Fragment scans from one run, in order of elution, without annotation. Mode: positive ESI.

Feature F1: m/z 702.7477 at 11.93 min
158.9637, 34.96; 226.9512, 57.08; 362.9258, 42.07; 430.9146, 100.00; 436.9996, 10.03
439.2024, 10.86; 495.2629, 19.92; 498.8961, 10.44; 551.3286, 21.17; 566.8907, 12.95
607.3976, 12.26; 639.4208, 10.31; 663.4515, 23.68; 698.9917, 12.12

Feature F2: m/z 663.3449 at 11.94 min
184.8913, 13.31; 226.9507, 23.69; 362.9203, 41.95; 383.1413, 28.02; 430.9085, 18.27
439.2025, 68.92; 440.2065, 27.56; 495.2639, 100.00; 496.2661, 32.35; 551.3262, 37.93
592.4900, 14.08; 607.3904, 74.94; 608.3891, 47.38; 661.4703, 12.38

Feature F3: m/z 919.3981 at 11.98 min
226.9533, 31.86; 257.1009, 100.00; 258.1026, 22.47; 258.2929, 8.05; 259.0779, 11.66
259.1205, 11.42; 261.1322, 16.22; 263.1581, 6.85; 265.9629, 8.89; 362.9267, 10.94
430.9099, 14.06; 685.4277, 18.38; 686.4420, 12.87; 917.5755, 25.24

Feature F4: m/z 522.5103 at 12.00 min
186.1643, 44.54; 232.9772, 41.16; 254.2838, 62.17; 256.2691, 43.70; 270.3172, 51.26
289.1929, 44.54; 440.1693, 43.70; 493.5481, 50.43; 518.5753, 45.36; 519.3834, 42.00
520.5162, 43.70; 520.5793, 100.00; 520.9528, 47.05; 522.5153, 42.00

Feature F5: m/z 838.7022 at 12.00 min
158.9628, 15.43; 173.0791, 100.00; 174.0846, 33.28; 174.1254, 9.99; 176.1425, 11.80
226.9526, 82.28; 227.9554, 9.53; 362.9190, 14.53; 430.9193, 12.56; 498.9108, 20.42
537.9260, 11.80; 566.8852, 20.73; 634.8741, 14.53; 702.8653, 16.19

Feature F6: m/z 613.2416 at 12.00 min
134.0161, 83.11; 148.0676, 69.25; 151.0319, 69.25; 243.9387, 66.18; 255.2315, 78.46
262.8741, 93.86; 331.2242, 76.93; 422.1937, 66.18; 487.2176, 69.25; 526.9432, 67.72
583.3587, 81.54; 610.6348, 80.00; 611.3156, 100.00; 611.4825, 67.72

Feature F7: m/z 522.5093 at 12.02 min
158.9568, 68.49; 226.9543, 78.09; 254.2808, 100.00; 270.2767, 65.77; 270.3154, 97.28
275.1059, 73.97; 282.3139, 63.01; 388.8487, 68.49; 442.2640, 63.01; 486.3112, 61.66
491.2523, 75.37; 519.3441, 63.01; 520.5358, 82.21; 520.5794, 86.33

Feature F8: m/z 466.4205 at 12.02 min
97.1040, 22.21; 116.1087, 20.58; 158.9620, 18.92; 186.1853, 19.34; 226.9569, 22.63
260.9149, 20.58; 262.8667, 20.58; 265.9584, 58.40; 283.1756, 20.15; 359.2088, 18.92
459.3663, 27.98; 463.2805, 100.00; 463.7764, 95.41; 464.2915, 78.61

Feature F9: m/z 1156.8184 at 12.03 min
158.9655, 7.53; 226.9514, 11.52; 362.9294, 8.29; 368.9527, 7.22; 379.9240, 8.45
469.9451, 7.07; 494.5645, 100.00; 495.5671, 51.76; 496.5678, 15.67; 498.8962, 9.68
909.5849, 7.53; 940.8094, 6.92; 1017.4922, 6.60; 1090.3339, 7.53

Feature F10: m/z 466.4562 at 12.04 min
129.9894, 51.08; 133.0890, 37.41; 193.0475, 31.65; 226.9684, 32.36; 242.2953, 35.96
243.1183, 36.67; 265.9616, 100.00; 317.1493, 38.85; 333.9494, 41.72; 463.2834, 90.64
463.4627, 36.67; 463.7789, 93.53; 464.3083, 62.56; 464.5141, 52.50

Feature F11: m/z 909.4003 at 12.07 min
226.9516, 100.00; 265.9607, 40.86; 300.9714, 28.04; 362.9243, 45.70; 430.9104, 25.97
494.5660, 78.24; 566.8858, 44.66; 634.8817, 34.95; 702.8668, 39.12; 770.8535, 64.05
905.5652, 66.80; 906.5724, 30.47; 907.5355, 77.52; 907.6524, 23.54

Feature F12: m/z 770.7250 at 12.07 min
108.0804, 25.10; 158.9626, 33.67; 226.9521, 100.00; 227.9597, 10.70; 265.9657, 11.68
294.9296, 10.89; 362.9220, 25.68; 430.9140, 32.89; 498.9005, 44.36; 499.9080, 10.50
566.8984, 35.01; 605.8979, 11.68; 634.8718, 27.25; 663.4458, 9.92

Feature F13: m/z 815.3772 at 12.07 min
135.0046, 41.22; 150.1284, 100.00; 158.9636, 54.72; 171.0336, 41.22; 226.9506, 91.88
329.0355, 46.65; 486.8032, 38.53; 555.2289, 59.44; 558.2390, 38.53; 586.2637, 43.25
811.4574, 89.19; 812.4601, 73.65; 812.5068, 48.63; 813.4667, 60.81

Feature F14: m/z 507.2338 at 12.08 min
158.0674, 26.06; 159.9646, 31.37; 228.2287, 26.58; 270.9810, 27.13; 357.1600, 26.58
424.2559, 26.58; 437.2353, 100.00; 441.3862, 26.06; 442.2993, 32.98; 459.2173, 42.02
496.8129, 28.72; 504.5115, 53.72; 504.5524, 27.13; 505.3026, 26.06

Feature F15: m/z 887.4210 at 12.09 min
515.2411, 4.56; 547.2675, 5.20; 575.2673, 12.15; 576.2657, 4.30; 593.2731, 5.87
825.5309, 7.45; 827.5461, 15.48; 828.5461, 7.69; 885.5500, 100.00

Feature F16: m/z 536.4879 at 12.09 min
141.0472, 31.70; 226.9527, 97.54; 256.2608, 50.00; 265.9659, 69.51; 268.2927, 31.70
284.2938, 100.00; 285.2946, 43.28; 299.3033, 42.67; 458.9315, 56.07; 469.3372, 35.96
492.5452, 40.25; 533.5783, 53.03; 534.3113, 28.03; 534.5645, 37.17

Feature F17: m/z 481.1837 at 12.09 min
158.9619, 24.29; 206.0221, 22.04; 275.0400, 24.86; 346.2175, 27.13; 374.3356, 27.13
441.2967, 100.00; 450.4991, 22.04; 450.8287, 23.72; 478.2766, 30.51; 478.4994, 23.17
478.5298, 33.91; 479.1971, 30.51; 479.2427, 54.82; 479.5336, 24.86

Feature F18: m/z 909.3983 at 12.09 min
226.9520, 100.00; 265.9588, 12.76; 294.9364, 13.68; 362.9232, 36.04; 430.9108, 27.91
494.5633, 44.73; 495.5722, 27.54; 634.8767, 12.94; 702.8577, 33.84; 703.8612, 13.12
770.8527, 14.23; 838.8278, 12.94; 905.5655, 33.64; 907.5283, 68.21

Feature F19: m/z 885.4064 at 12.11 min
226.9499, 26.42; 459.2190, 25.26; 461.2318, 16.61; 515.2440, 20.27; 547.2706, 24.58
575.2610, 100.00; 576.2704, 34.22; 577.2698, 27.74; 593.2739, 24.74; 809.5377, 22.10
825.5258, 57.16; 826.5323, 46.35; 827.5500, 65.94; 828.5480, 44.70

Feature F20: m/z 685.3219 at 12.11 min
130.0016, 7.33; 148.1085, 7.67; 150.1280, 19.83; 158.9631, 11.00; 211.2135, 9.00
226.9513, 24.49; 311.2895, 10.33; 401.9482, 7.33; 447.8986, 7.33; 457.2793, 7.00
537.9171, 7.33; 616.4029, 7.50; 617.5148, 8.83; 683.4359, 100.00

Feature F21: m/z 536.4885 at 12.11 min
107.0831, 29.50; 226.9510, 47.98; 227.0879, 30.07; 265.9628, 100.00; 282.3360, 32.96
284.2912, 60.15; 354.3813, 32.38; 409.1764, 30.65; 471.8287, 31.23; 507.3059, 31.81
518.2206, 30.65; 520.5869, 30.65; 533.3204, 29.50; 533.3664, 54.91

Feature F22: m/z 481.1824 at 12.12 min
200.8590, 35.08; 222.1308, 32.84; 226.2625, 35.08; 243.9474, 44.03; 257.2762, 50.75
294.1887, 41.03; 371.1661, 38.06; 411.7335, 37.30; 415.2697, 40.30; 441.2963, 100.00
441.3507, 44.03; 478.3920, 34.33; 479.1949, 42.54; 479.2575, 43.27

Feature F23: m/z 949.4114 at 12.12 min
158.9633, 12.37; 226.9571, 11.65; 336.9258, 13.79; 430.9164, 13.26; 503.2426, 100.00
504.2432, 19.18; 505.2463, 19.53; 634.8851, 12.55; 639.2905, 11.47; 707.3063, 46.07
708.3068, 27.59; 709.3038, 21.14; 812.4619, 19.90; 947.5880, 14.88

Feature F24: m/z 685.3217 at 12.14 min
129.9901, 9.99; 148.9937, 6.39; 158.9644, 7.67; 226.9484, 13.94; 265.9605, 7.09
271.1624, 6.85; 422.3068, 7.55; 430.9152, 10.80; 435.2629, 7.20; 494.5611, 9.06
613.3370, 7.67; 618.5156, 7.20; 619.4146, 8.01; 683.4332, 100.00

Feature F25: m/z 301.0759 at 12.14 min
177.1172, 57.57; 184.8896, 38.37; 185.8868, 61.68; 199.1279, 56.18; 225.0707, 61.68
231.0878, 60.28; 232.9818, 100.00; 233.1236, 64.43; 240.2715, 56.18; 298.3401, 47.97
299.0951, 61.68; 299.1760, 65.78; 299.2517, 58.93; 299.2930, 49.32

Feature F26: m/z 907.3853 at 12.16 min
226.9506, 100.00; 227.9571, 15.61; 362.9284, 17.84; 430.9197, 25.04; 494.5657, 38.08
520.2387, 20.23; 521.2565, 19.72; 634.8769, 23.50; 661.3008, 28.30; 702.8583, 22.46
770.8546, 21.27; 903.5591, 57.46; 904.5657, 57.10; 905.5687, 20.23

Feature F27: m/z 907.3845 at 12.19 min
226.9519, 100.00; 362.9311, 43.18; 430.9108, 20.50; 516.2508, 15.63; 566.8920, 16.13
575.2659, 16.30; 607.2929, 13.95; 634.8832, 18.48; 661.3050, 16.13; 702.8634, 36.46
770.8514, 15.63; 903.5634, 31.10; 904.5709, 26.05; 905.5617, 14.29

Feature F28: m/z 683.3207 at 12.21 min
107.9687, 46.11; 158.9685, 75.00; 219.1106, 42.19; 226.9512, 95.31; 362.9144, 40.62
430.9102, 57.04; 492.5439, 40.62; 525.7158, 39.85; 563.9505, 40.62; 597.3470, 42.96
613.3309, 78.14; 617.5087, 100.00; 618.4247, 39.85; 681.4498, 46.86

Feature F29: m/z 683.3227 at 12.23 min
150.1343, 31.20; 158.9642, 45.40; 246.1166, 30.51; 362.9281, 61.71; 379.9125, 31.20
389.1948, 37.59; 399.1636, 39.73; 430.9155, 45.40; 469.9248, 38.29; 551.2994, 31.93
613.3357, 100.00; 663.8796, 32.62; 680.6236, 51.76; 681.4271, 51.07

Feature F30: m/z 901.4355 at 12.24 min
226.9525, 100.00; 362.9239, 36.06; 520.2372, 40.01; 547.2676, 29.85; 547.3021, 26.55
561.2480, 31.14; 563.2615, 34.77; 575.2644, 45.90; 592.2680, 29.52; 622.2811, 59.99
623.2919, 54.10; 624.2909, 39.01; 661.3010, 32.79; 702.8578, 25.57

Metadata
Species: Cyanobacteria
Mass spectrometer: maXis
Preparation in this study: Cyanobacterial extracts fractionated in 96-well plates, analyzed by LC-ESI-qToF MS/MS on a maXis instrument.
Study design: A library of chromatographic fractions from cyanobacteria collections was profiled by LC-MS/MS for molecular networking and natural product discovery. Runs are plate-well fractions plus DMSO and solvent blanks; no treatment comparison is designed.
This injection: method: LC-ESI-qToF MS/MS, maXis
Study: Cyanobacteria
MassIVE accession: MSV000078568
